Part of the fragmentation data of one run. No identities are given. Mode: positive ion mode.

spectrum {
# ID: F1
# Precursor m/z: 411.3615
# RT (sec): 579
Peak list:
[95.0820, 21%]
[107.9672, 28%]
[109.0627, 17%]
[142.1236, 28%]
[156.0924, 16%]
[162.0140, 18%]
[163.1141, 21%]
[173.0250, 8%]
[177.1627, 14%]
[189.0511, 18%]
[213.1610, 22%]
[243.2848, 20%]
[243.9488, 20%]
[259.2434, 24%]
[270.2142, 14%]
[292.8821, 18%]
[299.8154, 8%]
[301.7116, 7%]
[324.8496, 17%]
[341.2135, 20%]
[353.0468, 19%]
[388.7726, 8%]
[393.3485, 14%]
[393.9125, 13%]
[394.3545, 14%]
[409.1366, 9%]
[409.6635, 20%]
[411.3628, 100%]
}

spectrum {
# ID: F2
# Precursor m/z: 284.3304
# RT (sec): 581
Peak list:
[104.8544, 17%]
[155.1799, 20%]
[172.8630, 13%]
[187.9977, 4%]
[189.7873, 9%]
[200.1118, 11%]
[216.9305, 16%]
[234.8966, 14%]
[235.8931, 17%]
[238.8711, 6%]
[252.1233, 17%]
[260.8753, 15%]
[262.0744, 9%]
[279.9006, 7%]
[284.3310, 100%]
}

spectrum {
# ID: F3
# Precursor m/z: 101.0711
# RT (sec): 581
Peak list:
[100.5075, 30%]
[101.0725, 100%]
}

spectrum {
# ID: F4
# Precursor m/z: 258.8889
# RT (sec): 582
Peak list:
[80.9454, 22%]
[90.9763, 100%]
[91.8914, 11%]
[214.1375, 19%]
[219.0908, 23%]
[257.1290, 15%]
}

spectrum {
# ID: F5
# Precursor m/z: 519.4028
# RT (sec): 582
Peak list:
[80.9489, 17%]
[115.0791, 21%]
[133.0793, 25%]
[158.9685, 21%]
[168.9182, 20%]
[190.9200, 23%]
[191.9074, 28%]
[205.2115, 16%]
[216.9158, 22%]
[218.9172, 24%]
[226.9489, 52%]
[250.2550, 19%]
[256.9632, 18%]
[263.1612, 100%]
[264.1709, 36%]
[279.2225, 14%]
[280.7960, 18%]
[302.8177, 21%]
[307.8093, 18%]
[340.7990, 24%]
[391.7497, 22%]
[429.4438, 15%]
[463.1188, 23%]
[516.3550, 18%]
[516.3997, 15%]
[517.2659, 19%]
[517.3642, 23%]
[519.4062, 62%]
}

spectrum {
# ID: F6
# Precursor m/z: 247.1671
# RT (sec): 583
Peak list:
[80.9481, 38%]
[107.9653, 33%]
[124.0854, 100%]
[135.9707, 37%]
[165.1109, 36%]
[165.8039, 38%]
[185.8913, 42%]
[199.9826, 38%]
[206.1496, 47%]
[207.1441, 62%]
[247.1696, 86%]
}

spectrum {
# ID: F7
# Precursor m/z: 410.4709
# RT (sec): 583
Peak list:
[133.0885, 14%]
[158.9619, 11%]
[178.1327, 6%]
[184.9817, 10%]
[195.1237, 10%]
[198.9494, 6%]
[215.9567, 19%]
[216.8047, 5%]
[216.9218, 18%]
[225.0781, 11%]
[240.9065, 14%]
[242.8976, 9%]
[250.9601, 20%]
[258.0065, 13%]
[274.8880, 9%]
[289.8523, 8%]
[294.8898, 10%]
[294.9649, 14%]
[295.0981, 16%]
[298.3134, 9%]
[353.3499, 18%]
[360.6706, 19%]
[371.0511, 12%]
[389.7772, 12%]
[394.3590, 12%]
[403.8905, 7%]
[408.8236, 17%]
[410.4692, 100%]
}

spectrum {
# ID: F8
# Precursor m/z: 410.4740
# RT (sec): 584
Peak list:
[90.9734, 17%]
[109.0983, 17%]
[190.9203, 18%]
[216.9191, 25%]
[298.8427, 9%]
[322.8433, 4%]
[324.9471, 11%]
[329.0956, 22%]
[348.3346, 23%]
[351.3166, 15%]
[351.4060, 5%]
[391.2428, 22%]
[392.2934, 12%]
[410.4725, 100%]
}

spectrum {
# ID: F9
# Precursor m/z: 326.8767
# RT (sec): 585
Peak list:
[87.9742, 35%]
[90.9747, 38%]
[104.9727, 38%]
[120.9880, 51%]
[158.9645, 100%]
[168.0411, 32%]
[190.9066, 60%]
[191.1044, 33%]
[194.1061, 38%]
[209.1634, 61%]
[238.1132, 35%]
[246.1089, 25%]
[254.9060, 43%]
[258.0004, 37%]
[261.9010, 28%]
[261.9262, 46%]
[263.8875, 42%]
[279.9010, 35%]
[281.8997, 44%]
[284.9087, 55%]
[308.8150, 37%]
[325.1693, 18%]
[325.2732, 25%]
}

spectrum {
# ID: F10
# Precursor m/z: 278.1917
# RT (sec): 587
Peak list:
[80.9491, 35%]
[90.9716, 36%]
[105.0689, 39%]
[117.0722, 43%]
[155.0837, 33%]
[155.1283, 10%]
[161.0216, 38%]
[191.0969, 53%]
[218.1067, 37%]
[233.1273, 55%]
[244.8881, 25%]
[253.8694, 25%]
[278.1884, 100%]
}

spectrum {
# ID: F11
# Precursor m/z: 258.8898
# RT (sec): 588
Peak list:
[90.9760, 100%]
[135.0176, 5%]
[147.1228, 37%]
[190.0206, 33%]
[200.1967, 38%]
[209.8974, 39%]
[212.8918, 44%]
[217.1507, 56%]
[257.2986, 36%]
}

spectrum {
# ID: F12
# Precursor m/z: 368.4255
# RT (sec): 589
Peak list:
[80.0537, 11%]
[90.9754, 8%]
[107.9678, 9%]
[125.0206, 11%]
[155.9886, 1%]
[158.9672, 8%]
[159.9689, 9%]
[184.8873, 8%]
[185.8888, 7%]
[190.8974, 9%]
[196.9081, 8%]
[227.1051, 10%]
[298.8601, 11%]
[306.8515, 7%]
[321.8656, 9%]
[352.2415, 10%]
[366.1396, 7%]
[366.1891, 9%]
[368.4257, 100%]
}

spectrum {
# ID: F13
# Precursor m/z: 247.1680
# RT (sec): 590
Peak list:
[80.9502, 43%]
[99.0462, 67%]
[107.9696, 62%]
[115.9618, 47%]
[124.0880, 100%]
[125.0895, 38%]
[147.0722, 37%]
[193.9567, 37%]
[206.1414, 43%]
[206.9642, 39%]
[214.1147, 40%]
[222.9901, 36%]
[230.1380, 20%]
}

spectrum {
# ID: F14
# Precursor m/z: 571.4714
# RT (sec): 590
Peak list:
[81.0744, 6%]
[124.0865, 4%]
[140.0673, 4%]
[184.8833, 3%]
[190.9095, 3%]
[193.0911, 4%]
[200.9540, 5%]
[213.1645, 4%]
[226.9536, 5%]
[241.1908, 4%]
[253.1951, 4%]
[268.9616, 4%]
[297.2744, 6%]
[310.8378, 5%]
[346.7968, 5%]
[373.3259, 4%]
[399.2184, 4%]
[404.9226, 4%]
[411.1548, 4%]
[411.3636, 100%]
[412.3672, 26%]
[413.3643, 16%]
[415.0377, 4%]
[416.7892, 4%]
[437.7777, 4%]
[537.0064, 6%]
[568.4514, 6%]
[569.4626, 4%]
}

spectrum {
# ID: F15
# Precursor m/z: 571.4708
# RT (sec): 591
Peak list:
[105.0726, 10%]
[124.0821, 6%]
[145.1259, 6%]
[158.0737, 6%]
[175.9509, 6%]
[185.1281, 7%]
[201.1204, 6%]
[212.9818, 5%]
[216.0039, 6%]
[238.9025, 6%]
[253.1889, 6%]
[254.1958, 8%]
[270.3230, 7%]
[281.2066, 8%]
[287.2796, 7%]
[295.2318, 6%]
[299.2900, 6%]
[309.2697, 7%]
[336.9172, 6%]
[341.2808, 6%]
[375.3839, 8%]
[384.7432, 7%]
[411.3620, 100%]
[411.4502, 7%]
[412.3672, 51%]
[413.3723, 7%]
[424.3354, 7%]
[552.4474, 5%]
}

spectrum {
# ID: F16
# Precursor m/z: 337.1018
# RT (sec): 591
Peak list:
[91.0020, 9%]
[123.0854, 10%]
[140.0697, 24%]
[158.9648, 38%]
[184.8902, 30%]
[203.0874, 29%]
[226.1147, 47%]
[232.8209, 10%]
[233.9415, 4%]
[306.1208, 37%]
[335.3063, 19%]
[337.1042, 100%]
}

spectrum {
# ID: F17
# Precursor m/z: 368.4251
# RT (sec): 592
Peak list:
[168.0490, 18%]
[175.0186, 7%]
[184.8983, 12%]
[185.8907, 17%]
[213.1240, 12%]
[235.9129, 7%]
[239.2344, 14%]
[247.0332, 10%]
[252.8774, 25%]
[253.8758, 12%]
[257.1042, 14%]
[265.1316, 9%]
[282.8291, 6%]
[283.0297, 12%]
[320.8542, 11%]
[322.9008, 16%]
[324.8005, 6%]
[349.1926, 11%]
[366.2197, 13%]
[366.2768, 12%]
[366.8591, 9%]
[368.4261, 100%]
}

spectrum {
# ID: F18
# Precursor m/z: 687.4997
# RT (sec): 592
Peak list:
[101.0966, 25%]
[115.1136, 32%]
[117.0885, 38%]
[173.1575, 45%]
[175.1396, 25%]
[215.1691, 32%]
[216.9457, 31%]
[241.2032, 28%]
[248.1656, 27%]
[272.1925, 30%]
[290.2253, 25%]
[297.0827, 22%]
[301.2259, 24%]
[331.2344, 22%]
[344.8893, 27%]
[352.9098, 22%]
[355.0829, 32%]
[413.2700, 22%]
[423.7378, 23%]
[438.7809, 22%]
[452.8333, 22%]
[466.7936, 27%]
[513.8638, 26%]
[516.8558, 22%]
[543.3857, 30%]
[573.3073, 22%]
[620.4279, 22%]
[685.4989, 100%]
}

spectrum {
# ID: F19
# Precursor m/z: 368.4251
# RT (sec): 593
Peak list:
[147.0264, 14%]
[184.8847, 16%]
[198.8600, 8%]
[218.9236, 8%]
[228.2359, 6%]
[230.1349, 11%]
[252.8803, 12%]
[253.8724, 9%]
[264.9826, 9%]
[281.9870, 10%]
[284.8149, 6%]
[300.1158, 5%]
[319.0719, 4%]
[340.8033, 15%]
[352.3198, 9%]
[368.4255, 100%]
}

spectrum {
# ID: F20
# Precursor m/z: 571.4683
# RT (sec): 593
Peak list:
[135.0014, 36%]
[173.1588, 32%]
[177.1129, 35%]
[183.1210, 41%]
[184.8927, 39%]
[200.9576, 40%]
[201.9500, 37%]
[218.9156, 57%]
[261.2613, 39%]
[266.2850, 38%]
[267.1064, 32%]
[270.2770, 37%]
[275.1290, 32%]
[284.8216, 45%]
[298.2761, 32%]
[305.1406, 52%]
[345.1660, 43%]
[352.9044, 44%]
[368.8835, 43%]
[386.9335, 53%]
[400.7252, 41%]
[411.3603, 100%]
[426.4673, 37%]
[456.8522, 50%]
[504.7748, 33%]
[527.9785, 35%]
[529.7661, 30%]
[568.4498, 32%]
}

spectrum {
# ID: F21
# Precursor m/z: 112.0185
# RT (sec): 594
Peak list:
[88.0060, 100%]
[98.0063, 79%]
[100.0121, 32%]
[109.0173, 70%]
}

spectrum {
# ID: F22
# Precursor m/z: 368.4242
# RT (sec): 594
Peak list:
[141.0902, 14%]
[158.9621, 21%]
[160.9181, 21%]
[184.8854, 4%]
[194.1643, 8%]
[210.9845, 5%]
[216.9163, 10%]
[226.9583, 7%]
[231.0587, 19%]
[231.9722, 9%]
[250.8943, 13%]
[252.8946, 11%]
[253.8724, 13%]
[282.8790, 7%]
[296.9077, 11%]
[313.1833, 15%]
[322.8113, 8%]
[324.0054, 12%]
[341.9566, 7%]
[359.1173, 14%]
[366.3298, 12%]
[368.4265, 100%]
}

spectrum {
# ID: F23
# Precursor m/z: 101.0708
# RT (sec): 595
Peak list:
[80.4419, 17%]
[98.0043, 22%]
[101.0716, 100%]
}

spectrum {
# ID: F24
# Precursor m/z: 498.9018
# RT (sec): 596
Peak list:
[90.9760, 18%]
[133.0840, 8%]
[158.9636, 23%]
[161.0871, 8%]
[167.0889, 9%]
[178.1196, 10%]
[184.8905, 10%]
[186.9989, 9%]
[226.9521, 100%]
[227.2218, 10%]
[227.9502, 9%]
[240.8820, 7%]
[252.8786, 7%]
[271.8872, 9%]
[289.1151, 7%]
[295.0846, 9%]
[309.1365, 8%]
[361.9254, 8%]
[362.9245, 14%]
[362.9889, 7%]
[371.0322, 7%]
[387.8058, 8%]
[388.8753, 10%]
[430.9113, 8%]
[441.3241, 8%]
[458.3446, 9%]
[467.8502, 9%]
[496.8505, 10%]
}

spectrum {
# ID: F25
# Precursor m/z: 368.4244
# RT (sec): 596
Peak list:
[124.9360, 9%]
[142.0173, 10%]
[143.9308, 9%]
[151.0109, 5%]
[152.0117, 4%]
[158.9621, 6%]
[182.8870, 7%]
[184.8879, 5%]
[186.8875, 7%]
[213.2224, 6%]
[252.8710, 5%]
[270.9080, 9%]
[276.2610, 5%]
[313.1671, 9%]
[320.8782, 4%]
[324.3166, 7%]
[324.8109, 7%]
[326.8850, 6%]
[338.2938, 8%]
[358.8346, 3%]
[361.6796, 6%]
[365.3296, 6%]
[368.4241, 100%]
}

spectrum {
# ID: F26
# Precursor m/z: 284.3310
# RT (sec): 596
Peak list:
[90.9763, 12%]
[92.9983, 15%]
[148.0235, 10%]
[174.1358, 5%]
[175.0999, 12%]
[181.0848, 9%]
[188.0552, 11%]
[201.1089, 12%]
[216.0942, 6%]
[216.9227, 23%]
[229.8936, 11%]
[231.2731, 6%]
[234.2941, 3%]
[244.0890, 12%]
[247.1735, 9%]
[263.8930, 11%]
[281.6998, 8%]
[284.3324, 100%]
}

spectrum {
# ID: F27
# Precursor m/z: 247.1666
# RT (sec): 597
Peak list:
[83.0625, 39%]
[105.8851, 13%]
[124.0882, 100%]
[125.0890, 24%]
[157.0604, 20%]
[165.1147, 25%]
[177.8491, 25%]
[180.9992, 24%]
[182.0894, 24%]
[188.1015, 15%]
[189.1128, 37%]
[190.0999, 22%]
[206.1412, 29%]
[207.1185, 21%]
[226.9432, 37%]
[236.0409, 12%]
}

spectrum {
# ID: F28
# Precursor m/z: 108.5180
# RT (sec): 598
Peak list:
[76.9310, 5%]
[86.0051, 6%]
[87.0028, 13%]
[87.1130, 9%]
[88.0247, 5%]
[89.0083, 7%]
[94.9426, 6%]
[95.0093, 6%]
[96.0090, 6%]
[97.0098, 13%]
[97.0285, 7%]
[98.0128, 100%]
[98.0416, 8%]
[100.0138, 7%]
[101.0095, 7%]
[106.0140, 13%]
[107.0158, 14%]
}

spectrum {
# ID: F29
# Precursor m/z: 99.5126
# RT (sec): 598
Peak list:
[74.9354, 8%]
[78.9973, 9%]
[79.0188, 12%]
[82.0141, 10%]
[87.0111, 11%]
[88.0032, 27%]
[88.0232, 27%]
[89.0046, 12%]
[91.0322, 9%]
[92.9484, 13%]
[97.0098, 100%]
[97.0272, 24%]
[98.0101, 42%]
}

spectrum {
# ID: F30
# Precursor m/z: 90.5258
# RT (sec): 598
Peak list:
[79.0171, 60%]
[79.0412, 8%]
[79.9718, 4%]
[87.0026, 9%]
[88.0030, 14%]
[88.0233, 100%]
}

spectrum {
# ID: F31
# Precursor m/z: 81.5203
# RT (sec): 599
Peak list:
[79.0208, 100%]
[79.5191, 82%]
[79.8456, 99%]
}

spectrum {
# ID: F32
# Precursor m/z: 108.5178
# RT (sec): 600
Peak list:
[76.9327, 13%]
[84.0018, 18%]
[87.0039, 100%]
[88.0077, 17%]
[88.0245, 19%]
[89.0064, 21%]
[89.9410, 20%]
[90.9482, 28%]
[95.0317, 17%]
[96.0102, 91%]
[98.0135, 85%]
[98.9833, 10%]
[99.0081, 20%]
[99.9463, 13%]
[100.0119, 22%]
[100.9125, 12%]
[105.0158, 18%]
[105.0418, 19%]
[105.1274, 11%]
[107.0172, 15%]
}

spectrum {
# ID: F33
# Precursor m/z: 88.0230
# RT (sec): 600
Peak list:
[86.0062, 78%]
[88.0239, 100%]
}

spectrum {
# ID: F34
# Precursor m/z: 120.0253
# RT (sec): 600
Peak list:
[79.0907, 16%]
[84.0109, 69%]
[84.9603, 100%]
[97.0099, 54%]
[98.0081, 53%]
[101.9376, 60%]
[102.8489, 39%]
[102.9708, 64%]
[108.0169, 82%]
[109.0151, 78%]
[111.0231, 56%]
[113.9644, 43%]
[115.9659, 57%]
[116.9516, 54%]
[118.0323, 49%]
[120.0264, 76%]
}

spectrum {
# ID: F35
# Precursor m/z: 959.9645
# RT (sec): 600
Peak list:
[200.1400, 25%]
[226.9520, 18%]
[252.8974, 27%]
[288.9053, 21%]
[290.9464, 32%]
[327.2010, 30%]
[329.2215, 21%]
[384.1732, 18%]
[411.2670, 18%]
[470.8429, 19%]
[486.3247, 23%]
[549.2361, 18%]
[724.6472, 24%]
[790.0075, 22%]
[792.0035, 17%]
[820.9810, 22%]
[843.5247, 27%]
[860.6898, 22%]
[868.9562, 26%]
[873.6976, 25%]
[879.9255, 26%]
[891.6521, 28%]
[893.0714, 24%]
[894.3432, 20%]
[897.3004, 28%]
[917.4447, 23%]
[928.5027, 21%]
[959.9692, 100%]
}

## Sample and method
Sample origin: Homo sapiens
Instrument: maXis
Study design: Skin swabs from a single volunteer were collected at psoriasis lesions and at nearby healthy skin to compare skin metabolites. The design is a pilot observational comparison of lesional versus healthy skin, with blanks and empty swabs.
Sample: material: skin swab; extract: ethanol-water (1:1); clinical group: healthy; method: C18 reverse phase, ESI positive, maXis
Title: Metabolites of psoriasis vs healthy skin Pilot study
